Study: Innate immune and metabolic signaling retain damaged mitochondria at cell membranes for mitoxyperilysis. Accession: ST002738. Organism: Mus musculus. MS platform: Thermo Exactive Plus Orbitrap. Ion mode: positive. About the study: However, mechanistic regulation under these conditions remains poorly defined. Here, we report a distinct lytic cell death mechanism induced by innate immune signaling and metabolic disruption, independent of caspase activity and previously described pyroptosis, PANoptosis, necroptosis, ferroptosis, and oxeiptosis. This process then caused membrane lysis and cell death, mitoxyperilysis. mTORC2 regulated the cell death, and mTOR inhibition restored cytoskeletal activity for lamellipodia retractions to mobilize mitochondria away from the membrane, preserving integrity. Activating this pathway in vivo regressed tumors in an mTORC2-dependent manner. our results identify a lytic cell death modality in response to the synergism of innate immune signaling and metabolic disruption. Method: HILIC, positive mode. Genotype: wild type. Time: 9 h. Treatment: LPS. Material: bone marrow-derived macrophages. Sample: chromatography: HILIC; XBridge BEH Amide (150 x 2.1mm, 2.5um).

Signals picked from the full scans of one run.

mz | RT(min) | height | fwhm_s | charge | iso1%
796.9037 | 21.01 | 3.1e5 | 14 | 2 | 83
828.0861 | 21.05 | 8.5e5 | 10 | - | -
828.4198 | 21.05 | 5.8e5 | 10 | - | -
831.7495 | 21.05 | 4.5e5 | 10 | - | -
827.9191 | 21.05 | 4.3e5 | 10 | 3 | 151
831.5828 | 21.05 | 3.9e5 | 12 | 3 | 83
108.0555 | 21.05 | 3.0e5 | 96 | - | -
890.8369 | 21.09 | 2.3e5 | 10 | - | -
440.1864 | 21.13 | 7.3e5 | 10 | 1 | 20
124.0869 | 21.13 | 5.6e5 | 10 | - | -
155.1177 | 21.13 | 3.6e5 | 125 | - | -
181.1334 | 21.13 | 2.5e5 | 137 | - | -
98.0963 | 21.13 | 2.3e5 | 116 | - | -
139.1229 | 21.17 | 8.0e5 | 151 | 1 | 9
183.1490 | 21.17 | 5.9e5 | 128 | - | -
113.1072 | 21.17 | 4.1e5 | 196 | - | -
742.1287 | 21.17 | 3.2e5 | 10 | - | -
182.1651 | 21.17 | 3.2e5 | 113 | - | -
312.1769 | 21.25 | 2.7e5 | 24 | - | -
790.0727 | 21.29 | 2.6e5 | 10 | 3 | 165
789.9049 | 21.29 | 2.3e5 | 7 | 3 | 179
673.2745 | 21.33 | 3.4e5 | 10 | - | -
795.7370 | 21.33 | 2.6e5 | 10 | - | -
792.0734 | 21.37 | 7.1e5 | 10 | - | -
791.9064 | 21.37 | 5.0e5 | 10 | 3 | 114
792.4077 | 21.37 | 4.8e5 | 10 | - | -
865.3076 | 21.37 | 3.2e5 | 12 | 2 | 94
308.6306 | 21.41 | 2.3e6 | 10 | - | -
616.2538 | 21.41 | 2.1e6 | 10 | - | -
204.0864 | 21.41 | 8.3e5 | 12 | - | -
222.0967 | 21.41 | 3.4e5 | 12 | - | -
586.2805 | 21.41 | 2.8e5 | 10 | - | -
293.6436 | 21.41 | 2.7e5 | 10 | - | -
186.0758 | 21.41 | 2.5e5 | 12 | - | -
892.2871 | 21.45 | 2.0e6 | 12 | 1 | 37
870.3047 | 21.45 | 1.3e6 | 10 | 1 | 37
708.2530 | 21.45 | 4.8e5 | 10 | - | -
232.1399 | 21.49 | 3.1e6 | 17 | 1 | 8
602.2393 | 21.49 | 4.7e5 | 7 | - | -
307.1491 | 21.49 | 2.6e5 | 15 | - | -
852.2942 | 21.49 | 2.1e5 | 12 | 1 | 45
308.0901 | 21.53 | 9.0e5 | 104 | 1 | 11
215.0110 | 21.57 | 3.9e5 | 68 | - | -
510.1933 | 21.57 | 3.6e5 | 17 | 2 | 35
673.2744 | 21.57 | 3.1e5 | 7 | - | -
111.9843 | 21.57 | 3.1e5 | 77 | - | -
195.0052 | 21.57 | 2.3e5 | 65 | - | -
239.1055 | 21.61 | 1.1e6 | 15 | - | -
132.0767 | 21.61 | 5.3e5 | 15 | - | -
261.0873 | 21.61 | 4.7e5 | 15 | - | -
528.1915 | 21.61 | 2.7e5 | 44 | - | -
186.1235 | 21.61 | 2.3e5 | 17 | - | -
284.1709 | 21.61 | 2.2e5 | 24 | - | -
226.1158 | 21.65 | 3.4e5 | 19 | - | -
382.1810 | 21.73 | 4.3e5 | 10 | - | -
301.1861 | 21.77 | 2.4e5 | 17 | - | -
203.2227 | 21.81 | 1.9e6 | 15 | 1 | 11
129.1385 | 21.81 | 4.9e5 | 29 | - | -
204.0864 | 21.85 | 8.1e5 | 12 | - | -
138.0549 | 21.85 | 7.4e5 | 12 | - | -
222.0967 | 21.85 | 3.1e5 | 7 | - | -
186.0758 | 21.85 | 2.1e5 | 12 | - | -
272.1710 | 21.90 | 8.8e5 | 12 | 1 | 10
870.3046 | 21.90 | 3.2e5 | 10 | - | -
465.1752 | 21.90 | 2.0e5 | 15 | - | -
139.9878 | 21.94 | 4.1e5 | 128 | - | -
244.1649 | 21.98 | 1.2e6 | 12 | 1 | 12
544.2343 | 21.98 | 7.4e5 | 10 | - | -
250.0928 | 22.02 | 7.3e5 | 17 | 1 | 8
136.0617 | 22.02 | 4.7e5 | 142 | - | -
298.0958 | 22.02 | 4.3e5 | 22 | - | -
396.1965 | 22.02 | 3.8e5 | 10 | - | -
320.0777 | 22.02 | 2.3e5 | 31 | - | -
282.1779 | 22.06 | 3.0e5 | 10 | - | -
478.7845 | 22.06 | 2.1e5 | 10 | - | -
846.2618 | 22.10 | 3.0e5 | 7 | - | -
630.3040 | 22.10 | 3.0e5 | 10 | - | -
246.1805 | 22.14 | 3.0e6 | 10 | 1 | 11
491.1837 | 22.14 | 5.4e5 | 10 | - | -
469.2017 | 22.14 | 4.6e5 | 10 | - | -
845.9614 | 22.14 | 4.3e5 | 10 | - | -
309.1646 | 22.14 | 4.2e5 | 80 | 1 | 13
357.2483 | 22.18 | 4.9e5 | 12 | - | -
191.1135 | 22.18 | 2.7e5 | 17 | - | -
142.9479 | 22.26 | 4.1e5 | 29 | - | -
128.9533 | 22.26 | 2.7e5 | 22 | - | -
369.2484 | 22.30 | 8.7e5 | 12 | 1 | 21
581.1756 | 22.30 | 5.8e5 | 7 | - | -
183.1101 | 22.30 | 5.4e5 | 10 | - | -
172.9877 | 22.30 | 5.3e5 | 72 | - | -
289.9796 | 22.30 | 4.2e5 | 147 | - | -
531.2874 | 22.30 | 2.3e5 | 10 | - | -
118.0861 | 22.34 | 2.0e6 | 33 | - | -
72.0807 | 22.34 | 1.4e6 | 17 | - | -
111.0916 | 22.34 | 1.3e6 | 156 | 1 | 6
70.0651 | 22.34 | 9.4e5 | 7 | - | -
263.1342 | 22.34 | 2.5e5 | 9 | - | -
289.0528 | 22.34 | 2.3e5 | 19 | - | -
176.1158 | 22.38 | 2.8e6 | 21 | 1 | 5
189.1344 | 22.38 | 2.1e6 | 19 | 1 | 8
129.1021 | 22.38 | 1.9e6 | 19 | - | -
116.0705 | 22.38 | 1.7e6 | 21 | 1 | 7
191.0764 | 22.38 | 1.6e6 | 21 | 1 | 7
146.1650 | 22.38 | 1.5e6 | 65 | - | -
133.0970 | 22.38 | 1.3e6 | 21 | - | -
175.1434 | 22.38 | 1.2e6 | 19 | - | -
357.1215 | 22.38 | 4.8e5 | 24 | - | -
263.0529 | 22.38 | 4.8e5 | 21 | - | -
148.1097 | 22.38 | 4.2e5 | 16 | - | -
115.0865 | 22.38 | 2.8e5 | 24 | - | -
359.1630 | 22.38 | 2.3e5 | 19 | - | -
265.0483 | 22.38 | 2.0e5 | 21 | - | -
347.1365 | 22.42 | 3.7e5 | 16 | - | -
157.1080 | 22.42 | 3.6e5 | 9 | - | -
175.1798 | 22.42 | 3.0e5 | 21 | - | -
98.0712 | 22.46 | 2.5e6 | 12 | - | -
271.2625 | 22.46 | 1.3e6 | 9 | - | -
128.0705 | 22.46 | 3.5e5 | 24 | - | -
99.0916 | 22.50 | 9.0e5 | 21 | - | -
289.0583 | 22.50 | 2.4e5 | 21 | - | -
156.9746 | 22.50 | 2.4e5 | 80 | - | -
258.1922 | 22.50 | 2.3e5 | 24 | - | -
127.0977 | 22.54 | 3.1e6 | 19 | 1 | 5
158.0923 | 22.54 | 2.7e6 | 21 | 1 | 5
197.1007 | 22.54 | 2.5e6 | 19 | 1 | 7
154.9772 | 22.54 | 1.9e6 | 72 | - | -
70.0651 | 22.54 | 1.7e6 | 17 | 1 | 5
102.0912 | 22.54 | 1.4e6 | 24 | - | -
112.0868 | 22.54 | 9.3e5 | 19 | - | -
261.0525 | 22.54 | 8.9e5 | 19 | - | -
367.1812 | 22.54 | 7.1e5 | 12 | - | -
349.2295 | 22.54 | 5.6e5 | 21 | - | -
204.1492 | 22.54 | 4.3e5 | 70 | - | -
132.9581 | 22.54 | 4.1e5 | 72 | - | -
179.0900 | 22.54 | 3.6e5 | 19 | - | -
219.0824 | 22.54 | 3.3e5 | 19 | - | -
114.9474 | 22.54 | 2.4e5 | 75 | - | -
100.0755 | 22.54 | 2.1e5 | 28 | - | -
199.0009 | 22.58 | 2.6e6 | 60 | 1 | 5
173.9846 | 22.58 | 2.4e6 | 75 | - | -
309.1647 | 22.58 | 8.5e5 | 12 | 1 | 12
98.9752 | 22.58 | 5.1e5 | 67 | - | -
146.0923 | 22.58 | 4.0e5 | 24 | - | -
85.0647 | 22.58 | 2.4e5 | 24 | - | -
148.1079 | 22.58 | 2.3e5 | 21 | - | -
537.6605 | 22.62 | 5.3e5 | 7 | - | -
400.6570 | 22.62 | 2.7e5 | 7 | - | -
123.0791 | 22.66 | 7.2e5 | 53 | - | -
149.0821 | 22.66 | 4.3e5 | 19 | - | -
99.0552 | 22.66 | 3.6e5 | 22 | - | -
111.0799 | 22.66 | 2.2e5 | 21 | - | -
99.0792 | 22.66 | 2.2e5 | 22 | - | -
68.0495 | 22.66 | 2.1e5 | 19 | - | -
98.0712 | 22.70 | 3.2e6 | 19 | - | -
179.0926 | 22.74 | 1.1e6 | 31 | - | -
131.1178 | 22.78 | 1.1e6 | 12 | - | -
262.1280 | 22.78 | 3.4e5 | 10 | - | -
347.1415 | 22.82 | 1.3e6 | 14 | 1 | 12
145.0971 | 22.86 | 4.2e5 | 44 | - | -
509.1946 | 22.86 | 4.1e5 | 10 | - | -
163.1080 | 22.86 | 2.8e5 | 17 | - | -
400.6570 | 22.86 | 2.1e5 | 10 | - | -
146.1651 | 23.02 | 1.5e6 | 90 | 1 | 7
104.9922 | 23.06 | 5.7e5 | 85 | - | -
196.0037 | 23.06 | 4.3e5 | 61 | - | -
113.1072 | 23.06 | 3.8e5 | 183 | - | -
111.0803 | 23.10 | 2.1e5 | 31 | - | -
191.1275 | 23.18 | 3.6e5 | 111 | - | -
197.0006 | 23.38 | 2.6e6 | 58 | - | -
278.9530 | 23.38 | 2.2e5 | 48 | - | -
215.0110 | 23.42 | 4.8e5 | 61 | - | -
85.0759 | 23.46 | 2.0e6 | 273 | - | -
193.9298 | 23.54 | 2.9e5 | 121 | - | -
196.9505 | 23.66 | 4.8e5 | 48 | - | -
87.0916 | 23.91 | 1.6e6 | 380 | - | -
101.0709 | 23.91 | 1.1e6 | 154 | - | -
83.0603 | 23.91 | 5.6e5 | 629 | - | -
126.1025 | 23.91 | 3.9e5 | 70 | - | -
128.1181 | 23.91 | 3.0e5 | 68 | - | -
547.9002 | 24.11 | 2.5e5 | 79 | 1 | 32
168.9823 | 24.19 | 2.5e5 | 87 | - | -
131.9297 | 24.23 | 7.3e5 | 26 | - | -
133.9301 | 24.23 | 2.9e5 | 26 | - | -
149.9403 | 24.23 | 2.6e5 | 26 | - | -
172.9563 | 24.23 | 2.5e5 | 29 | - | -
133.9267 | 24.23 | 2.2e5 | 24 | - | -
229.0032 | 24.27 | 2.0e5 | 77 | - | -
159.9700 | 24.31 | 2.1e6 | 186 | - | -
132.9582 | 24.31 | 1.8e6 | 94 | - | -
88.0756 | 24.31 | 1.4e6 | 412 | - | -
210.9928 | 24.31 | 3.1e5 | 60 | - | -
172.9769 | 24.31 | 2.8e5 | 116 | - | -
150.9687 | 24.31 | 2.2e5 | 57 | - | -
217.0114 | 24.31 | 2.0e5 | 123 | - | -
177.9804 | 24.35 | 1.3e6 | 161 | - | -
191.9951 | 24.35 | 5.3e5 | 84 | - | -
116.9718 | 24.35 | 5.0e5 | 178 | - | -
529.8894 | 24.35 | 3.0e5 | 89 | 1 | 35
153.9788 | 24.39 | 1.4e6 | 65 | - | -
232.9976 | 24.39 | 7.3e5 | 111 | - | -
